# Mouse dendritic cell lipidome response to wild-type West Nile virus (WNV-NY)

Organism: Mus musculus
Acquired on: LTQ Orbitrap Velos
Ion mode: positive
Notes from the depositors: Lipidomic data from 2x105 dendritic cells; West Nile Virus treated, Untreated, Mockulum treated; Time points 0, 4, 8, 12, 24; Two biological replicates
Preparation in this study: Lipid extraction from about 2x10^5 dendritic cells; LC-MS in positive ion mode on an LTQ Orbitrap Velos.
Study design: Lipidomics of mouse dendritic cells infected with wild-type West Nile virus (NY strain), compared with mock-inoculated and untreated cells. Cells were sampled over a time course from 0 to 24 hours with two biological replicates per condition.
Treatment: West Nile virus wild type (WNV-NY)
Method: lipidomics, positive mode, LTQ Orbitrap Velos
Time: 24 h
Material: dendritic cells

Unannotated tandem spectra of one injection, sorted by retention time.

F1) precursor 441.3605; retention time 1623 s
mz,intensity
297.2380,8
315.1385,1
351.2972,10
369.2939,100
369.9274,4
387.2993,2
423.3335,50
424.0891,2

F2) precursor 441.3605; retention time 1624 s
mz,intensity
297.2462,8
351.3020,10
369.3239,100
370.2189,2
387.3459,2
423.3741,50
424.4908,1

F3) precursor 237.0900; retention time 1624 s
mz,intensity
116.9690,68
134.9796,11
152.9902,3
159.0163,1
177.0270,1
195.0377,100

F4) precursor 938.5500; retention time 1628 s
mz,intensity
223.2074,22
396.7938,10
457.3708,22
470.1260,12
517.3435,18
584.0527,33
621.4599,52
659.4791,23
724.4896,25
749.5275,24
795.6857,32
800.3044,50
842.3850,12
849.8032,40
851.4720,37
875.5980,74
902.8950,44
915.3058,33
920.2509,100
922.4408,23

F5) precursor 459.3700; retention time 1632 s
mz,intensity
123.0582,69
155.1200,12
161.0953,17
162.1769,13
175.0178,13
180.1399,18
189.1057,57
197.1670,29
225.0690,60
253.0771,100
264.1839,15
320.3354,12
325.6702,11
325.7091,14
333.7650,12
337.1937,22
381.9930,13
387.3002,16
390.8967,14
441.3388,30
442.3628,13

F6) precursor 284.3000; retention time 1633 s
mz,intensity
172.1711,14
284.2972,100

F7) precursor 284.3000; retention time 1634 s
mz,intensity
113.0647,1
128.0872,2
129.0982,2
130.1277,1
135.1137,1
138.1512,2
140.1518,2
151.0519,1
158.1399,6
164.1590,2
165.1954,2
167.1911,3
172.1855,8
186.2091,1
193.1789,2
197.1642,1
199.2414,3
200.2184,2
213.2157,2
214.2251,2
223.1187,1
228.1902,2
247.2844,8
248.2886,6
249.2235,49
256.2718,4
266.2372,14
267.2209,100

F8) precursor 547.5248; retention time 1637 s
mz,intensity
245.2544,8
263.1525,9
268.3188,51
280.2187,100
281.0849,6
292.3623,22
309.3726,6
311.3296,7
319.2648,10
325.3121,10
329.3824,7
355.3839,9
408.1988,15
419.3879,6
431.3088,6
442.2781,7
443.4518,7
486.3056,7
487.5609,10
491.3833,7
501.4227,9
506.4086,7
512.4265,7
517.5944,6
526.0408,9
529.4921,90
530.4960,62
538.9717,7

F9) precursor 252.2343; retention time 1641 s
mz,intensity
81.0821,8
85.1044,1
96.0877,1
114.1035,1
121.1586,5
123.1287,9
128.0890,1
134.8887,1
136.1669,2
141.0944,2
156.1645,3
163.2002,6
164.1950,7
176.0808,1
177.0955,4
189.1806,1
209.1429,1
216.1950,2
233.2318,16
234.2384,100
235.2352,13
243.2902,12
244.1419,2

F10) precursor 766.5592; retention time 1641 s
mz,intensity
108.0355,1
108.9236,1
184.0749,2
280.2653,1
319.1125,7
375.1746,100
431.2375,52
445.1217,1
487.3001,9
493.0132,2
509.1546,1
557.1473,1
602.6934,1
716.6006,1
743.7816,1

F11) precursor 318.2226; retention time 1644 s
mz,intensity
135.1447,3
137.1514,4
156.1667,5
163.1650,9
175.1362,2
182.1132,4
192.2482,4
194.2373,4
198.1399,5
201.1657,3
202.1772,3
203.1203,7
205.1553,5
208.2041,3
217.0604,9
231.2701,4
236.1281,4
245.1877,3
262.2469,4
263.0486,8
273.1846,3
276.3225,9
283.2391,21
300.2449,25
301.2344,100
301.9709,3
315.1917,3
316.1866,5

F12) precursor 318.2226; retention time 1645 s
mz,intensity
114.0110,5
121.1129,7
123.0804,5
135.1049,3
147.1762,5
149.1796,7
163.2129,4
177.2261,16
187.2038,4
189.2227,9
191.2093,13
220.1183,5
222.2496,16
238.2884,5
241.2492,6
248.2231,8
258.1764,4
259.2162,5
262.3051,10
263.1216,9
272.3264,4
273.2268,4
276.2823,5
283.3166,23
290.2868,14
300.3142,43
301.3072,100
315.2443,3

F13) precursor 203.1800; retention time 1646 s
mz,intensity
91.0829,2
105.1227,10
107.1127,11
119.0786,48
121.1052,35
123.1440,2
131.1015,2
133.0865,100
135.1738,8
143.0865,1
145.1062,2
147.1406,88
161.0986,47
175.1205,22
185.1954,1

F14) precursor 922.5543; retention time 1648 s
mz,intensity
397.4086,7
433.2526,11
492.2113,8
506.3908,7
509.5880,19
511.5990,13
527.2243,5
563.4617,9
603.0465,14
604.3478,20
612.0584,5
618.3112,7
642.3943,12
643.4846,44
673.5145,5
713.9620,10
750.4272,7
816.2458,12
837.3613,12
862.2688,18
864.3647,8
866.4663,11
886.6897,6
902.8140,18
904.5072,25
905.6407,23
908.7402,7
922.5649,100

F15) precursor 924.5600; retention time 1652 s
mz,intensity
250.1426,13
283.2556,46
397.3786,19
556.0186,26
579.3923,22
619.0521,26
624.3923,55
627.7255,33
645.7375,20
648.7388,56
660.4466,18
702.4600,29
706.5002,73
734.5521,27
738.5388,25
780.9636,24
793.6388,40
810.3829,16
848.6206,100
852.3655,22
867.1914,36
868.4211,45
880.2412,47
888.5011,25
889.6144,21
896.4473,65
906.6259,86
907.5624,27

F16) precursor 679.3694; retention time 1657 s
mz,intensity
233.1513,8
238.0725,8
311.1890,12
411.1688,7
437.3294,15
438.0916,19
439.2938,10
458.8927,9
491.3244,12
493.3363,12
494.1677,49
508.2860,8
509.2825,12
521.3292,14
522.0917,9
544.3153,9
550.2108,100
573.4998,15
590.3232,13
609.3012,7
618.5815,19
619.3160,13
643.4527,12
655.9341,9
661.2354,14
661.9467,15
662.5527,57
663.8023,14

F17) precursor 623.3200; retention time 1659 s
mz,intensity
91.0550,2
133.1022,2
147.1179,24
148.1214,15
161.1336,2
189.1653,5
190.1677,3
215.1435,2
216.1486,2
223.0538,4
224.0569,2
239.0484,4
240.0515,4
244.9993,23
246.0031,6
247.0034,3
295.1129,3
296.1151,4
321.0317,6
322.0337,5
323.0387,3
377.0935,9
378.0972,13
379.1007,6
433.1574,41
434.1605,79
435.1628,40
623.3219,100

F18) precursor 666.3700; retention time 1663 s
mz,intensity
115.0762,1
117.0921,2
175.1342,2
215.1446,2
271.2078,5
279.1167,5
283.2654,1
335.1798,8
433.1564,1
453.1272,2
509.1894,25
565.2525,19
621.3152,100

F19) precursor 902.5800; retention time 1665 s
mz,intensity
251.2009,9
259.1011,14
443.1953,13
462.3190,8
501.3642,14
551.4586,11
555.6129,9
557.2361,21
560.4409,23
562.3745,9
568.9941,41
603.7570,100
697.4620,49
748.5731,20
776.6824,16
784.3774,15
813.1970,10
817.4229,27
831.2350,18
839.7424,21
844.1733,12
845.4899,20
864.4822,12
867.7178,15
872.4768,12
884.2275,20
885.6725,86
893.7164,31

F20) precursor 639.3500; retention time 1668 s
mz,intensity
331.1332,3
337.0267,3
338.0298,3
339.0320,2
377.0954,1
387.1949,2
393.0895,4
394.0934,8
395.0946,6
433.1582,5
470.1235,2
471.1267,2
525.1847,2
526.1881,13
527.1904,25
581.2485,1
582.2506,23
583.2536,100

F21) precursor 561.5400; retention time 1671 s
mz,intensity
165.1349,3
176.2244,2
241.8626,3
245.2621,9
251.0109,2
263.3289,18
264.0573,2
265.2737,2
280.3374,100
281.3351,13
282.2477,62
312.3367,2
367.0234,2
378.3777,2
418.1520,2
450.2977,5
457.5253,2
462.0980,2
465.6680,2
489.3606,2
501.4484,4
504.4094,4
505.3066,10
516.4747,3
526.4449,3
543.5608,14
544.5077,18
546.3195,2

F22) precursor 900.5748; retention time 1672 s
mz,intensity
279.2586,24
311.1394,17
312.8372,17
453.1465,14
467.3322,9
495.4559,33
509.5155,17
565.3650,13
566.5631,18
601.4659,10
603.5961,20
621.3423,100
622.6122,12
643.3950,14
682.5800,10
707.4340,11
744.4604,12
764.6611,19
788.5430,23
836.5363,16
839.7054,14
847.7819,28
868.7231,36
870.2806,16
882.3619,22
883.9570,34
890.6685,19
897.1913,10

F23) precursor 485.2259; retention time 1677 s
mz,intensity
159.1306,2
215.1408,4
241.1888,13
243.1827,1
271.2269,12
279.2120,3
335.1973,11
353.2594,2
361.1284,2
373.0973,5
417.1690,5
429.1894,100
430.2009,1
467.4192,1

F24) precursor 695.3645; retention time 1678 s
mz,intensity
220.1376,22
271.2628,27
311.3846,100
397.3506,25
416.0930,15
434.3599,16
505.6817,18
549.4138,23
568.9017,18
597.8489,14
602.8110,29
610.0551,15
616.7554,15
621.3420,38
622.2642,15
624.3315,14
635.4611,15
637.5975,37
639.4422,82
656.5629,18
659.5533,20
663.9205,22
665.4547,17
677.4384,50
678.5300,33
683.9302,15
684.5327,43
686.7803,23

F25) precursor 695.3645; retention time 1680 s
mz,intensity
283.2566,26
307.2460,11
339.7054,39
353.1669,15
379.4348,10
416.3344,11
442.7798,8
471.4377,8
473.5640,10
481.6614,12
521.1823,10
523.4278,8
551.7621,11
559.8218,22
583.4716,12
622.3662,26
627.0186,29
637.4288,11
639.2878,100
644.0677,11
645.9391,12
650.3964,11
652.7582,21
666.4410,12
672.5524,10
677.5518,47
679.3182,10
686.4545,10

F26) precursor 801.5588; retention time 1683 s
mz,intensity
203.1778,6
219.1270,100
219.9010,2
504.1136,2
560.4113,2
616.3707,2
728.4030,10
782.6444,3
784.4109,32

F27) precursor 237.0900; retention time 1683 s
mz,intensity
116.9690,100
134.9796,15
152.9903,4
159.0163,1
195.0377,99
237.0861,7

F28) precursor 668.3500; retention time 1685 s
mz,intensity
313.1226,1
321.0310,2
331.1332,25
369.1856,13
377.0947,15
387.1964,66
433.1578,100
510.1943,2
511.1953,4
527.2003,3
567.2599,2
583.2637,27
621.3136,3
622.3192,2
623.3225,17
639.3263,86
668.3535,16

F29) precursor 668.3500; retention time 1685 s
mz,intensity
387.2519,4
433.1668,11
583.2874,5
612.3008,2
622.5314,4
623.3664,27
639.3336,100
640.0366,4

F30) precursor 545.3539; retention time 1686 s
mz,intensity
147.1189,3
165.0325,73
193.1369,17
202.0429,1
219.0732,1
221.0452,1
241.0644,11
259.1861,3
262.8498,1
297.1278,19
338.6731,1
353.1904,100
393.2525,1
464.5224,1
489.2573,21
513.2701,6

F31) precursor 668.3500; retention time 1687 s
mz,intensity
387.1694,3
433.1594,10
583.2346,5
612.2925,2
622.4572,4
623.3480,28
639.3132,100
640.0909,4
651.3369,1

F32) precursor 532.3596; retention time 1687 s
mz,intensity
319.1122,3
375.1750,94
431.2378,100
487.3008,43
532.3594,8

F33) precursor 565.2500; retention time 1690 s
mz,intensity
120.9834,2
133.0870,9
159.0814,4
177.1138,2
179.0493,3
193.0415,1
213.1651,2
215.1449,10
223.0535,7
241.0639,2
243.1750,2
260.1023,1
271.2077,15
279.1166,15
282.2802,2
283.2656,20
284.2687,10
297.1276,22
299.3093,4
309.3251,1
310.3135,3
327.3402,2
329.8115,1
335.1799,13
377.0959,5
453.1261,10
509.1893,31
565.2520,100

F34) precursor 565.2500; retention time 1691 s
mz,intensity
159.1197,2
179.1323,1
215.2088,4
241.1306,5
243.2039,1
271.2095,9
279.1985,7
281.2992,5
283.3107,7
284.3091,4
285.2121,2
286.2003,2
297.1362,13
309.3656,5
310.3191,1
335.1728,21
377.1740,2
453.2629,8
502.9836,1
509.2099,100
509.9017,4
547.6555,3
556.6351,33

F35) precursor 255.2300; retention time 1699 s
mz,intensity
99.1297,1
113.1402,2
121.0695,2
129.0864,2
135.1736,5
137.1474,3
139.1519,2
143.1669,5
145.0877,2
149.1690,1
153.1044,2
157.1169,6
163.2097,2
167.1875,1
171.1845,6
173.1690,2
185.2279,6
191.1804,11
195.1855,1
199.2098,4
201.1028,9
205.2086,2
209.2184,19
219.1821,30
223.2446,4
227.1927,6
237.2130,100
238.1163,4

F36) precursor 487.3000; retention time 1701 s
mz,intensity
108.9026,2
116.9693,4
135.1186,3
151.0530,4
194.0415,3
217.1003,11
224.0580,4
235.1115,16
253.0733,2
263.0490,9
264.9241,2
281.0732,11
319.1121,48
361.2913,3
375.1054,4
375.1751,100
387.2940,9
430.1606,5
431.1662,16
436.6715,3
475.0247,6

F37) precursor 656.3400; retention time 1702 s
mz,intensity
243.2114,2
278.2664,3
279.2970,2
296.2748,3
541.4629,3
544.3029,1
599.2585,2
600.2432,6
607.2951,2
611.3518,25
615.1700,1
637.4005,2
638.6495,11
639.3472,100
640.4603,1
646.2219,2

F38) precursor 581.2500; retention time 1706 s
mz,intensity
147.1182,1
189.1655,1
239.0489,2
295.1124,1
337.0266,7
393.0900,17
469.1225,6
525.1848,53
581.2481,100

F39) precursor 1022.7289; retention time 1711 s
mz,intensity
283.2344,70
284.1291,2
309.1517,2
327.3310,4
353.3566,2
415.2931,8
441.3134,2
459.3780,2
485.2608,1
503.4934,2
529.3698,1
573.5126,1
591.6151,1
723.5961,4
767.5426,2
811.5012,1
917.8210,2
961.6310,2
1005.1354,10
1005.8226,100
1006.7460,1

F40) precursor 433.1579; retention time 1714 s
mz,intensity
147.1581,1
159.1887,1
187.2311,1
215.1735,8
223.0562,9
227.0281,1
241.2032,2
244.9924,8
271.2016,8
279.1036,26
321.0119,31
323.0164,4
335.1944,42
377.1056,100
378.0570,2
415.2596,9
416.4347,5

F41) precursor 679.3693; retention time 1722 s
mz,intensity
222.1172,22
237.1925,22
282.0453,44
292.3193,18
336.1815,52
351.2817,31
366.2097,29
381.3767,24
400.1824,45
433.2596,31
455.2220,44
465.6919,18
521.3220,20
535.8886,18
574.3826,20
582.8614,54
590.5998,19
594.1791,28
618.5496,24
621.4794,100
623.5240,20
625.6404,31
642.1721,43
643.7200,19
647.4387,18
661.5051,84
662.5720,100
663.5936,21

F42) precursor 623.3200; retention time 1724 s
mz,intensity
133.1024,4
147.1179,41
148.1213,24
161.1342,4
163.0177,3
189.1652,7
190.1684,4
223.0535,6
224.0566,4
239.0482,8
240.0523,4
244.9992,34
246.0025,10
247.0031,5
279.1152,2
280.1192,4
295.1112,5
296.1153,6
321.0315,9
322.0339,8
323.0372,3
377.0944,15
378.0974,17
379.0997,6
433.1573,49
434.1604,99
435.1628,49
623.3220,100

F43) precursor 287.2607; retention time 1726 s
mz,intensity
97.0056,4
98.9851,6
99.0811,1
111.0217,3
117.1039,1
123.1177,2
124.1191,1
125.0008,7
147.0811,1
151.0308,1
160.9777,10
162.9746,5
177.0689,100
186.9948,2
188.1058,1
189.0118,1
205.1596,2
222.9707,4
224.9673,7
231.9262,1
245.2676,2
259.2451,2
268.1400,1
269.2312,2
269.2708,1
278.8834,1
284.9038,1

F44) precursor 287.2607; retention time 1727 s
mz,intensity
107.0812,3
109.1257,3
114.9993,3
127.9635,2
157.0112,3
161.1135,7
165.1771,2
173.1383,3
175.1543,6
177.0996,43
178.1804,6
185.1617,6
189.1203,4
199.1504,9
203.0843,9
205.0840,14
215.2513,7
224.8174,5
229.0508,3
231.1973,12
241.1297,3
243.2448,3
245.1572,24
255.3107,6
259.2731,17
269.2278,100
271.2318,3
273.0333,4

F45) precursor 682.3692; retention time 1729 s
mz,intensity
195.0168,1
327.0616,1
393.0886,3
433.7945,1
525.1836,12
581.2477,100
581.4064,1
581.4399,1
637.3109,65

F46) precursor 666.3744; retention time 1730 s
mz,intensity
213.1650,1
215.1446,3
223.0535,3
243.1764,1
271.2079,7
279.1167,9
311.2967,1
335.1798,11
433.1574,5
453.1265,7
509.1892,39
565.2525,17
621.3153,100

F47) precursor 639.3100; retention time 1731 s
mz,intensity
321.0308,1
331.1330,13
337.0246,2
338.0291,3
339.0299,2
369.1853,3
377.0948,4
387.1959,11
393.0886,5
394.0916,6
395.0947,7
433.1575,17
470.1282,1
471.1267,3
525.1863,2
526.1872,13
527.1899,25
581.2368,1
582.2501,25
583.2533,100
621.3109,1
639.3170,22

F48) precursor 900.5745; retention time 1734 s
mz,intensity
243.1346,9
246.2790,4
271.1790,10
277.0151,3
354.1041,3
356.3540,5
476.5324,5
509.3863,12
565.4215,15
587.3320,11
601.5826,10
621.4077,100
626.3580,3
632.7568,2
661.4395,8
664.5798,7
681.5457,4
682.6078,7
694.4757,5
696.6692,2
788.8812,2
815.6044,6
844.6151,24
846.8405,13
858.6851,3
869.2012,5
882.9476,7
883.8121,8

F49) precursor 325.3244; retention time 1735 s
mz,intensity
111.1348,13
123.1250,12
135.1345,12
137.0878,6
143.1021,5
147.1621,10
151.1909,28
157.2052,7
163.2045,6
167.1989,5
169.1935,5
175.1904,8
179.0572,16
193.2407,22
195.0411,7
217.2032,58
235.2564,79
251.2713,10
253.2541,100
268.3162,5
280.3408,63
281.1922,6
283.1989,6
289.2790,52
293.3383,22
307.3540,67
308.2776,8
317.3611,5

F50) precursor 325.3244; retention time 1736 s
mz,intensity
95.0491,14
111.1392,10
123.1300,12
125.1171,17
151.1364,15
155.1721,8
157.0983,9
177.2008,7
179.2205,10
183.1341,6
191.2119,11
193.1248,6
205.2501,12
213.1600,5
217.2464,52
219.2594,12
235.1498,80
235.7849,14
237.2636,5
251.1446,7
253.1200,93
261.0611,6
265.1827,9
269.2184,11
283.1577,5
293.2914,11
307.2827,100
325.3205,23

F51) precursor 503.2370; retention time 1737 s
mz,intensity
377.0791,95
377.8817,2
431.7359,1
433.1207,100
434.1710,2
447.1223,28
485.4214,2
486.4115,2
